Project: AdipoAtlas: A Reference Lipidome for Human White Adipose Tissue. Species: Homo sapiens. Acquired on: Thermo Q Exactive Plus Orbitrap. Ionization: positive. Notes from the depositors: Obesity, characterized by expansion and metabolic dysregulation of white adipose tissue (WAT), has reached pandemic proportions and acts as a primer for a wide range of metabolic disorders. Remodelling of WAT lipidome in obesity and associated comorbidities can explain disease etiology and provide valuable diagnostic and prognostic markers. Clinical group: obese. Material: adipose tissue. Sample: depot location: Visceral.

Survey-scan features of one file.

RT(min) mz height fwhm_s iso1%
17.19 788.556 7.2e6 12 -
17.24 158.027 1.3e7 8 -
17.24 100.076 6.8e6 3 -
17.28 587.464 1.4e7 13 37
17.28 144.982 6.8e6 11 -
17.36 724.527 4.2e7 9 45
17.36 100.076 7.5e6 10 -
17.40 750.542 1.9e7 12 48
17.42 794.605 2.2e7 13 51
17.42 573.487 7.7e6 10 44
17.43 608.525 3.7e7 11 42
17.43 613.480 1.2e7 13 43
17.48 742.574 1.4e8 13 47
17.48 198.185 1.2e7 59 -
17.48 100.076 7.8e6 5 -
17.49 768.589 5.1e7 13 49
17.49 538.519 2.2e7 10 37
17.49 764.556 1.4e7 14 42
17.49 520.509 9.5e6 10 41
17.49 560.501 9.3e6 9 -
17.52 772.584 9.6e6 15 50
17.55 100.076 6.3e6 2 -
17.58 158.027 1.5e7 16 -
17.61 700.527 2.1e7 9 40
17.61 834.600 1.2e7 10 53
17.61 590.511 7.8e6 6 40
17.61 726.543 6.9e6 11 46
17.61 100.076 6.7e6 5 -
17.63 144.982 6.9e6 13 -
17.66 770.606 2.3e7 10 50
17.66 550.519 1.0e7 9 37
17.66 568.530 9.8e6 9 37
17.66 100.076 6.8e6 5 -
17.68 634.540 1.4e7 17 -
17.70 158.027 1.6e7 7 -
17.73 744.590 3.4e7 10 48
17.75 100.076 6.9e6 4 -
17.78 734.569 2.2e8 13 43
17.78 731.605 5.3e7 11 46
17.78 782.566 1.7e7 24 48
17.78 184.073 9.3e6 9 -
17.85 760.584 7.1e8 15 46
17.91 158.027 1.4e7 5 7
17.94 100.076 6.4e6 7 -
17.94 757.621 7.9e6 15 -
17.96 158.027 1.3e7 4 -
17.97 100.076 6.9e6 2 -
17.98 810.600 1.0e8 11 51
18.00 100.076 6.8e6 4 -
18.01 718.538 9.4e6 10 49
18.06 198.185 1.2e7 5 -
18.08 100.076 7.0e6 6 -
18.13 768.553 1.5e7 9 45
18.13 100.076 6.8e6 4 -
18.14 158.027 1.4e7 5 -
18.17 786.600 3.2e8 16 49
18.26 100.076 6.8e6 6 -
18.26 808.582 3.0e7 12 46
18.30 158.027 1.5e7 11 -
18.32 198.185 1.2e7 15 -
18.33 100.076 7.2e6 6 -
18.34 563.464 1.4e7 8 32
18.34 744.553 9.8e6 10 45
18.36 524.475 1.3e7 8 20
18.38 589.480 4.4e7 13 39
18.39 549.488 9.0e7 9 39
18.39 523.472 3.4e7 8 -
18.39 285.242 8.8e6 10 -
18.41 584.525 1.8e8 11 39
18.41 575.503 5.1e7 11 42
18.41 558.509 3.4e7 9 37
18.41 567.498 7.7e6 11 39
18.42 660.556 9.2e6 11 43
18.43 313.273 1.4e7 11 23
18.44 339.289 1.1e7 12 24
18.44 100.076 6.7e6 6 -
18.45 311.258 1.6e7 11 21
18.50 144.982 6.3e6 8 7
18.51 746.595 6.3e6 9 15
18.52 744.589 5.7e7 15 -
18.52 813.619 1.4e7 15 -
18.52 100.076 6.8e6 8 -
18.57 198.185 1.2e7 24 -
18.58 812.616 3.1e7 13 -
18.58 745.593 2.8e7 15 -
18.58 718.574 2.5e7 16 45
18.58 794.605 1.1e7 15 47
18.58 774.600 9.2e6 15 52
18.59 158.027 1.3e7 4 -
18.65 615.496 4.7e7 27 42
18.65 702.543 1.6e7 11 45
18.66 610.540 1.8e8 12 41
18.66 601.519 2.3e7 10 42
18.66 158.027 1.3e7 3 -
18.66 619.529 6.3e6 10 -
18.69 636.556 1.5e8 10 43
18.69 641.511 4.1e7 15 42
18.69 753.561 1.5e7 10 23
18.69 337.273 9.7e6 10 26
18.70 158.027 1.4e7 4 -
